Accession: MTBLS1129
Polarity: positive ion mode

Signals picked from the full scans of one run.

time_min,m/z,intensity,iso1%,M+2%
4.21,626.100,1.4e4,-,-
4.21,630.827,1.3e4,-,-
4.21,725.624,1.2e4,91,-
4.21,858.330,1.2e4,-,-
4.21,625.815,1.1e4,-,-
4.21,733.130,1.0e4,-,-
4.21,867.339,1.0e4,-,-
4.21,740.462,9.8e3,57,-
4.21,471.182,9.7e3,-,-
4.21,868.329,9.6e3,-,-
4.21,727.278,9.1e3,-,-
4.21,626.241,8.0e3,-,-
4.21,727.446,7.7e3,-,-
4.21,868.531,7.4e3,-,-
4.21,632.530,7.3e3,-,-
4.21,626.662,6.1e3,-,-
4.22,625.534,1.6e4,-,-
4.22,637.968,1.4e4,-,-
4.22,631.118,1.3e4,-,-
4.22,637.826,1.2e4,-,-
4.22,733.951,1.1e4,-,-
4.22,637.261,1.1e4,-,-
4.22,632.245,8.9e3,-,-
4.22,732.960,8.7e3,115,-
4.22,239.969,8.5e3,-,-
4.22,741.293,8.3e3,-,-
4.22,638.110,8.0e3,-,-
4.22,643.552,7.9e3,-,-
4.22,740.297,7.9e3,80,-
4.22,741.125,7.7e3,72,-
4.22,644.401,7.5e3,-,-
4.22,644.115,7.4e3,-,-
4.22,734.120,7.2e3,-,-
4.22,231.907,6.0e3,-,-
4.22,886.144,5.6e3,-,-
4.23,631.540,1.5e4,-,-
4.23,644.257,9.1e3,-,-
4.23,637.123,7.6e3,-,-
4.23,643.977,6.9e3,-,-
4.23,643.405,6.7e3,-,-
